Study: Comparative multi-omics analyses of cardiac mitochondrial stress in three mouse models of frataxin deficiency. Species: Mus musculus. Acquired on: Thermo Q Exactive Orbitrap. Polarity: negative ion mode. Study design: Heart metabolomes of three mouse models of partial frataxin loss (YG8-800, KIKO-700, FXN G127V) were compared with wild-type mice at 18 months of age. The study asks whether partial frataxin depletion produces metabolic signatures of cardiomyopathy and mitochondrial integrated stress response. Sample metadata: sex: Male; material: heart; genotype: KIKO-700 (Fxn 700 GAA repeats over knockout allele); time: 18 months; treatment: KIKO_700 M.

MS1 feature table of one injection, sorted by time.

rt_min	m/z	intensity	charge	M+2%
9.18	209.969	7.6e4	-	-
9.18	157.062	2.6e4	-	-
9.18	343.037	2.3e4	-	-
9.18	94.925	2.2e4	-	-
9.18	338.998	1.7e4	-	-
9.18	140.072	1.6e4	-	-
9.18	217.014	1.6e4	-	-
9.20	116.972	1.4e5	-	-
9.20	168.078	9.9e4	-	-
9.20	381.009	7.2e4	-	-
9.20	118.969	5.5e4	-	-
9.20	274.962	4.1e4	-	-
9.20	182.950	3.9e4	-	-
9.20	178.978	3.0e4	-	-
9.20	282.981	2.2e4	-	-
9.20	340.987	1.9e4	-	-
9.20	538.998	1.5e4	-	-
9.22	317.018	4.3e4	-	-
9.22	194.955	3.8e4	-	-
9.22	258.984	2.4e4	-	-
9.22	523.020	2.4e4	-	-
9.22	429.126	1.8e4	-	-
9.22	334.970	1.7e4	-	-
9.22	364.983	1.4e4	-	-
9.24	206.994	3.9e4	-	-
9.24	193.013	2.4e4	-	-
9.24	159.102	2.0e4	-	-
9.24	192.067	1.9e4	-	-
9.24	192.991	1.5e4	-	-
9.26	145.062	5.0e4	-	-
9.26	284.268	1.3e4	-	-
9.26	366.033	1.3e4	-	-
9.29	173.093	1.3e5	-	-
9.29	167.035	5.4e4	-	-
9.29	106.981	1.6e4	-	-
9.29	140.010	1.6e4	-	-
9.29	146.012	1.3e4	-	-
9.29	167.021	1.3e4	-	-
9.31	220.032	2.6e4	-	-
9.31	164.994	2.6e4	-	-
9.31	260.981	1.2e4	-	-
9.33	315.026	2.3e4	-	-
9.33	190.072	2.1e4	-	-
9.33	97.004	2.1e4	-	-
9.33	85.004	1.6e4	-	-
9.33	292.031	1.5e4	-	-
9.33	352.105	1.3e4	-	-
9.35	114.031	5.8e4	-	-
9.35	321.043	4.2e4	-	-
9.35	119.025	2.0e4	-	-
9.35	158.034	2.0e4	-	-
9.35	381.051	1.7e4	-	-
9.35	479.032	1.6e4	-	-
9.35	232.046	1.5e4	-	-
9.35	162.056	1.4e4	-	-
9.35	192.103	1.2e4	-	-
9.37	149.045	8.8e4	-	-
9.37	171.066	5.6e4	-	-
9.37	192.088	5.4e4	-	-
9.37	158.040	5.1e4	-	-
9.37	447.035	2.3e4	-	-
9.37	296.998	1.5e4	-	-
9.39	239.040	7.8e4	-	-
9.39	214.996	3.6e4	-	-
9.39	397.029	2.7e4	-	-
9.39	246.981	2.2e4	-	-
9.42	417.571	3.9e4	-	-
9.42	168.034	1.8e4	-	-
9.42	173.057	1.6e4	-	-
9.44	116.928	1.0e5	-	-
9.44	365.031	5.4e4	-	-
9.44	89.046	5.4e4	-	-
9.44	241.093	2.0e4	-	-
9.44	316.116	1.9e4	-	-
9.46	463.012	3.0e4	-	-
9.46	242.014	2.6e4	-	-
9.46	177.034	1.5e4	-	-
9.46	197.057	1.2e4	-	-
9.48	182.009	2.1e4	-	-
9.48	159.041	2.1e4	-	-
9.48	188.035	1.8e4	-	-
9.48	178.973	1.7e4	-	-
9.48	420.145	1.6e4	-	-
9.48	236.992	1.6e4	-	-
9.50	223.020	8.8e4	-	-
9.50	244.067	7.8e4	-	-
9.50	383.114	4.0e4	-	-
9.50	172.958	2.6e4	-	-
9.50	163.051	1.7e4	-	-
9.50	127.076	1.5e4	-	-
9.50	144.045	1.5e4	-	-
9.50	149.946	1.4e4	-	-
9.52	196.029	2.9e4	-	-
9.52	204.000	1.7e4	-	-
9.52	137.940	1.4e4	-	-
9.52	175.051	1.4e4	-	-
9.55	194.906	5.9e4	-	-
9.55	175.072	2.6e4	-	-
9.55	204.088	1.8e4	-	-
9.55	168.066	1.8e4	-	-
9.55	387.026	1.7e4	-	-
9.55	120.035	1.4e4	-	-
9.55	175.025	1.3e4	-	-
9.57	134.895	1.2e5	-	-
9.57	152.996	9.3e4	-	-
9.57	150.001	5.1e4	-	-
9.57	183.024	1.5e4	-	-
9.57	167.021	1.4e4	-	-
9.57	192.991	1.4e4	-	-
9.59	164.039	7.4e4	-	-
9.59	116.934	2.9e4	-	-
9.59	263.031	1.8e4	-	-
9.59	246.041	1.7e4	-	-
9.59	125.044	1.6e4	-	-
9.59	197.057	1.6e4	-	-
9.59	266.006	1.5e4	-	-
9.59	138.003	1.3e4	-	-
9.61	100.961	3.9e4	-	-
9.61	181.009	2.7e4	-	-
9.61	133.041	1.4e4	-	-
9.63	195.044	1.3e5	-	-
9.63	89.003	5.8e4	-	-
9.63	235.953	3.8e4	-	-
9.63	109.008	2.6e4	-	-
9.63	275.054	2.5e4	-	-
9.63	263.012	1.9e4	-	-
9.63	196.061	1.9e4	-	-
9.63	177.048	1.8e4	-	-
9.63	211.036	1.8e4	-	-
9.63	135.895	1.5e4	-	-
9.63	145.041	1.4e4	-	-
9.63	170.833	1.2e4	-	-
9.63	100.012	1.2e4	-	-
9.66	806.130	3.5e4	-	-
9.66	208.934	3.3e4	-	-
9.66	301.981	1.8e4	-	-
9.66	146.082	1.6e4	-	-
9.66	204.030	1.6e4	-	-
9.66	87.045	1.6e4	-	-
9.66	117.929	1.5e4	-	-
9.66	83.014	1.3e4	-	-
9.68	89.002	4.7e4	-	-
9.68	305.023	4.2e4	-	-
9.68	302.073	3.0e4	-	-
9.68	109.000	2.9e4	-	-
9.68	107.025	1.6e4	-	-
9.68	190.051	1.3e4	-	-
9.68	149.035	1.3e4	-	-
9.70	136.892	4.0e4	-	-
9.70	127.999	1.5e4	-	-
9.70	135.056	1.3e4	-	-
9.72	391.571	3.5e4	2	-
9.72	119.031	1.7e4	-	-
9.72	256.236	1.6e4	-	-
9.72	113.989	1.5e4	-	-
9.72	181.051	1.3e4	-	-
9.74	294.069	5.1e4	-	-
9.74	291.027	2.4e4	-	-
9.74	191.010	1.2e4	-	-
9.76	348.087	1.1e5	1	-
9.76	152.044	5.3e4	-	-
9.76	272.074	4.4e4	-	-
9.76	190.018	3.6e4	-	-
9.76	163.061	3.3e4	-	-
9.76	365.117	3.2e4	-	-
9.78	274.177	7.1e4	-	-
9.78	436.165	6.8e4	-	-
9.78	292.072	5.8e4	-	-
9.78	540.216	2.4e4	-	-
9.78	319.091	2.3e4	-	-
9.78	227.202	2.0e4	-	-
9.78	172.098	1.9e4	-	-
9.78	129.092	1.9e4	-	-
9.78	243.062	1.7e4	-	-
9.78	228.030	1.6e4	-	-
9.78	123.028	1.6e4	-	-
9.78	152.072	1.2e4	-	-
9.80	149.045	1.2e5	-	-
9.80	211.039	8.5e4	-	-
9.80	187.097	7.2e4	-	-
9.80	430.147	5.6e4	-	-
9.80	211.084	4.0e4	-	-
9.80	545.253	3.9e4	-	-
9.80	180.059	3.6e4	-	-
9.80	203.104	3.0e4	-	-
9.80	366.109	3.0e4	-	-
9.80	152.002	2.4e4	-	-
9.80	245.043	2.3e4	-	-
9.80	692.286	1.9e4	-	-
9.80	308.116	1.9e4	-	-
9.80	138.028	1.7e4	-	-
9.80	192.051	1.5e4	-	-
9.80	89.031	1.4e4	-	-
9.80	561.217	1.4e4	-	-
9.80	136.991	1.3e4	-	-
9.82	310.115	4.4e4	-	-
9.82	341.150	2.5e4	-	-
9.82	199.170	2.0e4	-	-
9.82	128.040	1.9e4	-	-
9.82	419.178	1.9e4	-	-
